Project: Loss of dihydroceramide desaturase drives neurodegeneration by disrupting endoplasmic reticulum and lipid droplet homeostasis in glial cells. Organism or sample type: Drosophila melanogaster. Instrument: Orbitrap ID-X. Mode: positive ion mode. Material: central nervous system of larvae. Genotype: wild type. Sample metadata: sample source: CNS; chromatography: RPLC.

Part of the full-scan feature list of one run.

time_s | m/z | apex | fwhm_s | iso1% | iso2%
16 | 396.899 | 4.0e5 | 2 | - | -
18 | 255.945 | 5.8e5 | 3 | 4 | -
21 | 225.207 | 1.8e6 | 11 | 14 | 1
21 | 253.239 | 1.0e6 | 7 | 16 | -
21 | 259.168 | 8.2e5 | 4 | 12 | 32
21 | 226.191 | 5.1e5 | 4 | 11 | -
21 | 208.181 | 3.9e5 | 9 | - | -
37 | 550.881 | 5.2e5 | 54 | - | -
37 | 374.917 | 4.4e5 | 54 | - | -
37 | 572.863 | 4.4e5 | 54 | - | -
62 | 352.935 | 9.7e5 | 55 | - | -
72 | 608.089 | 3.8e5 | 4 | 19 | 5
74 | 664.116 | 8.8e5 | 4 | 25 | -
74 | 441.332 | 4.6e5 | 5 | 25 | 3
75 | 485.358 | 3.5e6 | 4 | 28 | 5
75 | 243.183 | 1.4e6 | 4 | 27 | -
76 | 348.070 | 1.0e6 | 3 | 11 | 2
76 | 428.037 | 3.7e5 | 3 | 10 | -
76 | 308.091 | 1.1e6 | 3 | 13 | 4
76 | 521.335 | 6.6e5 | 2 | 29 | 35
76 | 384.772 | 1.9e6 | 3 | 46 | -
76 | 258.110 | 8.3e5 | 2 | 8 | -
77 | 204.123 | 1.7e6 | 2 | - | -
77 | 499.374 | 4.4e5 | 4 | 30 | -
78 | 202.180 | 6.7e6 | 4 | 1 | 1
78 | 204.123 | 2.4e6 | 3 | 9 | -
78 | 302.196 | 1.6e6 | 4 | 17 | -
78 | 203.183 | 8.6e5 | 4 | 5 | -
78 | 330.073 | 4.9e5 | 4 | 10 | -
78 | 346.222 | 3.7e5 | 4 | 18 | -
78 | 246.206 | 3.4e5 | 4 | 14 | -
78 | 485.064 | 3.4e5 | 4 | 14 | -
79 | 365.105 | 3.8e6 | 4 | 12 | 2
79 | 222.889 | 6.3e5 | 4 | - | -
79 | 423.064 | 6.0e5 | 3 | 13 | 33
79 | 398.761 | 5.1e5 | 3 | - | -
79 | 280.847 | 4.8e5 | 3 | - | -
79 | 338.806 | 3.6e5 | 3 | - | -
79 | 458.717 | 3.4e5 | 2 | - | -
79 | 456.720 | 4.9e5 | 3 | - | -
79 | 340.803 | 3.7e5 | 3 | - | -
79 | 396.764 | 3.6e5 | 3 | - | -
80 | 271.965 | 4.4e5 | 3 | - | -
80 | 214.006 | 1.1e6 | 4 | 6 | -
80 | 242.001 | 6.3e5 | 3 | 6 | -
80 | 244.871 | 5.3e5 | 4 | - | -
80 | 400.827 | 4.8e5 | 3 | - | -
80 | 402.824 | 4.5e5 | 3 | - | -
80 | 302.829 | 4.5e5 | 3 | - | -
80 | 468.815 | 3.9e5 | 3 | - | -
80 | 392.796 | 3.4e5 | 3 | - | -
81 | 226.951 | 3.8e6 | 3 | 3 | -
81 | 216.923 | 2.7e6 | 3 | 2 | 34
81 | 420.885 | 1.0e6 | 3 | 6 | 32
81 | 352.898 | 7.9e5 | 3 | - | -
81 | 410.856 | 7.7e5 | 3 | - | -
81 | 488.872 | 6.8e5 | 3 | 8 | 34
81 | 478.844 | 5.1e5 | 3 | - | -
81 | 412.853 | 5.0e5 | 3 | - | -
81 | 546.831 | 4.7e5 | 3 | - | -
81 | 614.818 | 3.9e5 | 2 | - | -
81 | 312.858 | 3.9e5 | 3 | - | -
81 | 342.869 | 3.6e5 | 3 | - | -
81 | 219.083 | 1.6e6 | 3 | 7 | -
81 | 430.914 | 9.7e5 | 3 | 7 | -
81 | 362.926 | 7.1e5 | 3 | 9 | -
81 | 556.860 | 5.5e5 | 3 | - | -
81 | 498.901 | 5.4e5 | 3 | 9 | -
81 | 566.889 | 3.8e5 | 3 | - | -
81 | 322.887 | 3.6e5 | 3 | 13 | -
81 | 624.847 | 3.5e5 | 3 | - | -
81 | 254.899 | 3.5e5 | 3 | - | -
82 | 272.186 | 9.1e5 | 5 | 16 | -
83 | 316.212 | 3.9e6 | 7 | 17 | -
83 | 242.925 | 3.5e5 | 3 | - | -
83 | 261.131 | 8.9e6 | 4 | 10 | 1
83 | 305.157 | 2.2e6 | 4 | 13 | 1
85 | 217.105 | 1.1e7 | 4 | 9 | 1
85 | 277.105 | 6.2e6 | 5 | 12 | 7
85 | 321.131 | 2.0e6 | 5 | 14 | 7
85 | 239.149 | 1.9e6 | 5 | 11 | 1
85 | 365.157 | 4.7e5 | 5 | 19 | 7
85 | 409.183 | 4.1e5 | 5 | 13 | 10
85 | 283.175 | 4.0e5 | 6 | 12 | -
85 | 453.210 | 3.6e5 | 5 | 25 | 7
85 | 497.236 | 3.3e5 | 6 | - | -
86 | 233.079 | 5.3e6 | 5 | 9 | 7
91 | 231.099 | 1.4e6 | 6 | 9 | -
91 | 391.780 | 4.0e5 | 6 | 45 | -
92 | 215.125 | 2.7e6 | 6 | 9 | 1
92 | 305.136 | 6.1e5 | 6 | 16 | 8
92 | 526.863 | 5.1e5 | 7 | - | -
92 | 289.162 | 3.6e5 | 6 | 12 | -
93 | 599.390 | 2.5e6 | 5 | 35 | 7
93 | 526.361 | 8.1e5 | 7 | 21 | -
97 | 223.090 | 4.1e5 | 4 | 11 | 4
97 | 273.167 | 6.9e5 | 4 | 13 | -
97 | 613.406 | 4.3e5 | 3 | 34 | 7
99 | 533.369 | 4.0e5 | 5 | 65 | -
99 | 441.788 | 2.4e6 | 5 | 53 | -
99 | 882.568 | 1.2e6 | 5 | 49 | 14
101 | 430.244 | 3.9e6 | 3 | 24 | 3
113 | 205.079 | 7.4e6 | 4 | 12 | 4
113 | 471.073 | 2.0e6 | 3 | 22 | 51
113 | 418.881 | 4.2e5 | 95 | - | -
113 | 308.028 | 3.8e5 | 5 | 13 | 46
116 | 548.379 | 3.5e5 | 4 | 29 | 5
118 | 504.353 | 4.0e5 | 5 | 29 | 5
118 | 488.358 | 3.5e5 | 4 | 29 | -
120 | 713.422 | 7.3e5 | 4 | 39 | 10
121 | 583.377 | 9.7e5 | 9 | 71 | -
123 | 296.118 | 5.0e5 | 4 | 23 | 2
123 | 219.095 | 3.8e5 | 4 | 12 | 4
130 | 502.316 | 4.5e6 | 5 | 33 | 5
130 | 516.332 | 1.4e6 | 5 | 34 | 6
130 | 432.238 | 1.8e6 | 4 | 26 | 4
130 | 488.301 | 1.8e6 | 5 | 31 | 6
130 | 458.254 | 5.5e5 | 4 | 23 | 15
130 | 460.269 | 1.7e7 | 4 | 29 | 5
130 | 415.211 | 1.0e7 | 4 | 27 | 4
130 | 459.249 | 4.0e5 | 4 | 20 | 6
131 | 270.316 | 3.5e5 | 4 | 21 | -
134 | 250.119 | 3.7e5 | 4 | 12 | -
136 | 551.298 | 6.7e5 | 4 | 29 | -
137 | 640.382 | 4.1e5 | 4 | 32 | 9
137 | 639.350 | 2.8e6 | 4 | 34 | 7
137 | 595.324 | 2.4e6 | 4 | 32 | 6
137 | 612.351 | 6.3e5 | 4 | 33 | 8
137 | 876.508 | 4.3e5 | 4 | 47 | 14
138 | 700.403 | 3.6e6 | 4 | 35 | 9
138 | 656.377 | 2.8e6 | 4 | 34 | 8
138 | 832.482 | 9.7e5 | 4 | 43 | 10
138 | 684.408 | 5.7e5 | 5 | 34 | 9
138 | 744.429 | 3.3e6 | 5 | 38 | 10
138 | 788.456 | 2.1e6 | 5 | 39 | 10
138 | 683.377 | 1.5e6 | 4 | 37 | 7
138 | 727.403 | 7.6e5 | 5 | 40 | 10
138 | 728.435 | 5.0e5 | 5 | 37 | 10
139 | 772.461 | 3.8e5 | 5 | 41 | 11
143 | 415.212 | 9.3e5 | 7 | - | -
143 | 461.273 | 3.9e5 | 6 | 14 | -
144 | 460.269 | 1.3e6 | 6 | - | -
146 | 304.300 | 6.7e5 | 5 | 22 | 2
157 | 498.804 | 6.4e5 | 6 | 56 | -
157 | 996.600 | 3.4e5 | 6 | 55 | 17
170 | 298.347 | 8.9e5 | 4 | 20 | 2
182 | 517.353 | 4.1e5 | 5 | 54 | -
184 | 722.469 | 4.0e5 | 5 | 40 | 13
184 | 972.646 | 7.5e5 | 5 | 53 | 18
184 | 398.327 | 7.0e5 | 6 | - | -
184 | 495.340 | 7.0e5 | 5 | 55 | -
186 | 678.442 | 6.3e5 | 5 | 39 | 9
187 | 928.620 | 2.0e6 | 4 | 50 | 16
187 | 473.327 | 8.5e5 | 5 | 53 | -
188 | 634.416 | 9.0e5 | 5 | 36 | 9
189 | 884.594 | 4.0e6 | 5 | 49 | 14
189 | 451.314 | 4.5e5 | 5 | 50 | -
189 | 912.625 | 3.6e5 | 5 | 60 | 17
190 | 590.390 | 1.1e6 | 4 | 33 | 6
190 | 618.421 | 4.0e5 | 4 | 39 | 6
191 | 868.599 | 1.2e6 | 4 | 45 | 15
193 | 840.568 | 1.3e7 | 4 | 48 | 13
193 | 546.364 | 2.4e6 | 4 | 31 | 6
193 | 530.369 | 1.7e6 | 4 | 35 | -
193 | 502.338 | 1.7e6 | 4 | 28 | 4
193 | 574.395 | 1.0e6 | 4 | 36 | 7
193 | 799.551 | 4.7e5 | 5 | - | -
193 | 507.293 | 4.5e5 | 4 | 29 | -
194 | 817.471 | 3.9e5 | 5 | 49 | 13
194 | 796.541 | 1.9e7 | 5 | 44 | 11
194 | 824.573 | 1.6e6 | 5 | 50 | 14
196 | 486.343 | 1.4e6 | 4 | 27 | 4
196 | 458.311 | 6.5e5 | 4 | 25 | 4
196 | 780.547 | 2.5e6 | 2 | 44 | 12
196 | 754.521 | 2.4e6 | 6 | - | -
196 | 773.445 | 6.5e5 | 4 | 42 | 10
196 | 757.471 | 3.7e5 | 2 | 44 | 11
197 | 352.935 | 1.7e6 | 10 | - | -
197 | 220.935 | 6.8e5 | 2 | - | -
199 | 414.285 | 3.8e5 | 4 | 20 | -
199 | 752.515 | 2.1e7 | 6 | 43 | -
199 | 442.316 | 1.2e6 | 4 | 27 | 3
199 | 398.290 | 6.2e5 | 3 | 24 | 2
199 | 755.524 | 5.3e5 | 5 | 18 | -
200 | 708.489 | 6.5e7 | 3 | 41 | 10
200 | 736.520 | 8.1e6 | 2 | 43 | 11
200 | 729.418 | 1.8e6 | 3 | 43 | 7
200 | 713.444 | 1.2e6 | 2 | 37 | 7
200 | 332.331 | 7.3e5 | 5 | 29 | -
200 | 778.567 | 3.8e5 | 2 | 42 | 6
202 | 664.463 | 5.9e7 | 5 | 39 | 9
202 | 692.494 | 5.7e6 | 2 | 39 | 10
202 | 685.393 | 1.3e6 | 2 | 37 | 6
202 | 669.418 | 7.4e5 | 3 | 41 | 11
203 | 748.827 | 7.0e5 | 4 | 12 | -
204 | 572.863 | 9.0e5 | 4 | - | -
204 | 550.881 | 8.8e5 | 7 | 4 | -
204 | 594.845 | 5.4e5 | 4 | - | -
204 | 770.809 | 3.8e5 | 8 | - | -
205 | 692.494 | 4.9e6 | 2 | 39 | 9
